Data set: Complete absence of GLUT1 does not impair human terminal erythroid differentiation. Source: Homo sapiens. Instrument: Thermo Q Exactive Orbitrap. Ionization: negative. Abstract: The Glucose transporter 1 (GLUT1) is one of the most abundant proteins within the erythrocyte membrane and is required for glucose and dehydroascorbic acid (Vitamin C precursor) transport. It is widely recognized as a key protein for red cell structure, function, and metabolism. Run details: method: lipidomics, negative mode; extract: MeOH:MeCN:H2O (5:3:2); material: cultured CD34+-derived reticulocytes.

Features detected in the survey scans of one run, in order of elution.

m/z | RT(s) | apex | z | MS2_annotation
305.0686 | 12 | 2.1e6 | - |
306.0764 | 13 | 6.5e7 | 1 |
320.0620 | 13 | 4.2e7 | - |
302.0515 | 13 | 4.1e7 | 1 |
191.0188 | 13 | 3.9e7 | - |
240.0508 | 13 | 1.4e7 | 1 |
606.0741 | 13 | 1.1e7 | - |
342.0440 | 13 | 9.9e6 | - | C11H13NNaO10-
328.0584 | 13 | 7.2e6 | - |
146.0447 | 13 | 6.1e6 | - |
426.0220 | 13 | 4.8e6 | - |
338.9884 | 13 | 4.4e6 | - |
611.1444 | 13 | 3.8e6 | - |
264.9518 | 13 | 3.6e6 | - |
251.0702 | 13 | 2.7e6 | - |
272.0888 | 13 | 2.6e6 | - |
259.0223 | 13 | 2.6e6 | - |
171.0053 | 13 | 2.5e6 | - |
184.9847 | 13 | 2.2e6 | - |
346.0557 | 13 | 2.2e6 | - |
364.1179 | 13 | 2.0e6 | - |
302.5335 | 13 | 1.6e6 | - |
527.9704 | 13 | 1.5e6 | - |
662.1014 | 13 | 1.4e6 | - |
196.0604 | 13 | 1.3e6 | - |
360.9705 | 13 | 1.2e6 | - |
322.0677 | 13 | 1.2e6 | - |
166.9740 | 13 | 1.1e6 | - |
286.9341 | 13 | 9.9e5 | - |
587.0275 | 13 | 4.7e5 | - |
448.0031 | 13 | 3.1e5 | - |
237.0910 | 14 | 4.2e8 | - |
215.0322 | 14 | 1.1e8 | 1 |
297.0468 | 14 | 3.8e7 | 1 |
311.0241 | 14 | 1.4e7 | 1 |
145.0607 | 14 | 1.2e7 | 1 |
296.0536 | 14 | 8.1e6 | - |
161.0445 | 14 | 3.9e6 | - |
368.9825 | 14 | 3.8e6 | - |
370.9797 | 14 | 2.7e6 | - |
358.0181 | 14 | 1.1e6 | - |
149.0443 | 14 | 1.1e6 | - |
344.0324 | 14 | 9.9e5 | - |
127.0500 | 14 | 6.9e5 | - |
364.0262 | 14 | 5.5e5 | - |
168.0267 | 14 | 5.3e5 | - |
179.0552 | 16 | 7.0e6 | 1 |
203.0199 | 16 | 3.6e6 | - |
475.0304 | 16 | 1.7e6 | - |
377.0531 | 16 | 1.6e6 | - |
354.9113 | 16 | 1.4e6 | - |
256.9342 | 16 | 1.4e6 | - |
459.0565 | 16 | 1.3e6 | - |
338.9372 | 16 | 1.2e6 | - |
205.0169 | 16 | 1.2e6 | - |
181.0710 | 16 | 1.2e6 | - |
405.1425 | 16 | 1.1e6 | - |
334.1055 | 16 | 1.0e6 | - |
532.9890 | 16 | 9.9e5 | - |
393.0274 | 16 | 9.2e5 | - |
258.9313 | 16 | 8.5e5 | - |
145.9979 | 16 | 8.4e5 | - |
143.0338 | 16 | 6.4e5 | - |
466.9595 | 16 | 5.5e5 | - |
174.9302 | 16 | 5.0e5 | - |
541.0589 | 16 | 4.5e5 | - |
218.9942 | 16 | 4.5e5 | - |
250.8428 | 16 | 3.7e5 | - |
579.1756 | 16 | 3.0e5 | - |
131.0337 | 16 | 2.2e5 | - |
319.0945 | 17 | 2.7e7 | 1 |
335.0686 | 17 | 7.2e6 | 1 |
401.0977 | 17 | 3.6e6 | 1 |
227.0646 | 17 | 3.1e6 | 1 |
280.9786 | 17 | 2.8e6 | - |
499.0750 | 17 | 2.3e6 | 1 |
378.9558 | 17 | 2.1e6 | - |
417.0717 | 17 | 2.1e6 | - |
296.9526 | 17 | 2.1e6 | - |
483.1009 | 17 | 2.0e6 | 1 |
362.9819 | 17 | 1.9e6 | - |
156.0268 | 17 | 1.7e6 | - |
394.9296 | 17 | 1.6e6 | - |
581.0781 | 17 | 1.6e6 | - |
170.0425 | 17 | 1.5e6 | - |
239.0776 | 17 | 1.5e6 | - |
198.9748 | 17 | 1.4e6 | - |
476.9329 | 17 | 1.2e6 | - |
178.9718 | 17 | 1.2e6 | - |
460.9590 | 17 | 1.1e6 | - |
558.9359 | 17 | 1.1e6 | - |
282.9578 | 17 | 1.0e6 | - |
565.1040 | 17 | 9.2e5 | - |
573.0074 | 17 | 8.0e5 | - |
396.9269 | 17 | 7.9e5 | - |
312.9267 | 17 | 7.8e5 | - |
298.9497 | 17 | 7.7e5 | - |
154.0611 | 17 | 7.7e5 | - |
380.9529 | 17 | 7.6e5 | - |
551.0326 | 17 | 7.2e5 | - |
380.9349 | 17 | 7.0e5 | - |
542.9621 | 17 | 6.6e5 | - |
663.0815 | 17 | 6.4e5 | - |
444.9848 | 17 | 6.4e5 | - |
200.0537 | 17 | 5.5e5 | - |
576.9076 | 17 | 5.5e5 | - |
560.9334 | 17 | 5.2e5 | - |
200.9539 | 17 | 5.1e5 | - |
214.9489 | 17 | 5.1e5 | - |
655.0109 | 17 | 5.0e5 | - |
462.9562 | 17 | 4.8e5 | - |
309.0681 | 17 | 4.7e5 | - |
320.0341 | 17 | 4.4e5 | - |
670.9847 | 17 | 3.8e5 | - |
391.0713 | 17 | 3.7e5 | - |
632.8690 | 17 | 3.6e5 | - |
243.0386 | 17 | 3.6e5 | - |
314.9241 | 17 | 3.6e5 | - |
624.9651 | 17 | 3.6e5 | - |
588.9814 | 17 | 3.5e5 | - |
356.8910 | 17 | 3.4e5 | - |
552.8628 | 17 | 3.3e5 | - |
364.9615 | 17 | 3.3e5 | - |
418.0112 | 17 | 2.9e5 | - |
137.0232 | 17 | 2.9e5 | - |
366.0146 | 17 | 2.8e5 | - |
238.0308 | 17 | 2.6e5 | - |
290.8613 | 17 | 2.5e5 | - |
250.0311 | 17 | 2.4e5 | - |
642.9383 | 17 | 2.3e5 | - |
141.0158 | 18 | 4.0e7 | 1 |
305.0232 | 18 | 8.9e6 | 1 |
223.0196 | 18 | 7.6e6 | 1 |
156.9898 | 18 | 7.5e6 | 1 |
320.9971 | 18 | 6.2e6 | 1 |
387.0263 | 18 | 5.9e6 | 1 |
403.0001 | 18 | 5.3e6 | 1 |
418.9742 | 18 | 3.7e6 | 1 |
485.0033 | 18 | 2.7e6 | 1 |
500.9774 | 18 | 2.7e6 | 1 |
238.9936 | 18 | 2.4e6 | - |
336.9712 | 18 | 2.3e6 | 1 |
469.0292 | 18 | 2.0e6 | - |
582.9806 | 18 | 1.8e6 | - |
567.0064 | 18 | 1.6e6 | - |
434.9480 | 18 | 1.4e6 | - |
598.9545 | 18 | 1.4e6 | - |
516.9511 | 18 | 1.4e6 | - |
353.0490 | 18 | 1.4e6 | - |
597.0522 | 18 | 1.3e6 | - |
515.0488 | 18 | 1.2e6 | - |
298.9317 | 18 | 1.2e6 | - |
664.9839 | 18 | 1.1e6 | - |
680.9578 | 18 | 1.0e6 | - |
574.9102 | 18 | 8.0e5 | - |
649.0097 | 18 | 7.8e5 | - |
679.0549 | 18 | 6.9e5 | - |
656.9132 | 18 | 6.6e5 | - |
614.9284 | 18 | 6.2e5 | - |
696.9315 | 18 | 6.1e5 | - |
492.9068 | 18 | 6.0e5 | - |
314.9057 | 18 | 6.0e5 | - |
640.9392 | 18 | 5.9e5 | - |
478.9300 | 18 | 5.6e5 | - |
762.9582 | 18 | 5.2e5 | - |
396.9087 | 18 | 5.2e5 | - |
410.9036 | 18 | 5.1e5 | - |
613.0258 | 18 | 4.5e5 | - |
352.9450 | 18 | 4.4e5 | - |
494.9044 | 18 | 4.3e5 | - |
590.8840 | 18 | 4.2e5 | - |
478.9117 | 18 | 4.0e5 | - |
532.9249 | 18 | 3.9e5 | - |
324.8899 | 18 | 3.5e5 | - |
254.9677 | 18 | 3.4e5 | - |
600.9529 | 18 | 3.3e5 | - |
531.0226 | 18 | 3.2e5 | - |
658.9135 | 18 | 3.0e5 | - |
302.9081 | 18 | 2.9e5 | - |
592.8820 | 18 | 2.7e5 | - |
518.9490 | 18 | 2.6e5 | - |
436.9458 | 18 | 2.6e5 | - |
462.9380 | 18 | 2.6e5 | - |
412.9007 | 18 | 2.4e5 | - |
494.8858 | 18 | 2.3e5 | - |
373.0243 | 18 | 2.3e5 | - |
308.9161 | 18 | 2.2e5 | - |
171.1017 | 19 | 5.5e5 | - |
227.1008 | 19 | 3.7e5 | - |
259.0734 | 19 | 2.6e5 | - |
145.0971 | 21 | 4.7e5 | - |
505.9884 | 23 | 3.9e5 | - |
242.1758 | 24 | 7.1e5 | 1 | C13H24NO3-
235.0755 | 25 | 4.5e5 | 1 |
144.0443 | 25 | 6.3e5 | 1 |
129.0908 | 26 | 3.5e5 | 1 |
237.1491 | 28 | 2.8e5 | 1 |
213.1491 | 28 | 2.2e5 | 1 |
221.1178 | 28 | 8.6e6 | 1 |
303.1214 | 28 | 4.4e5 | 1 |
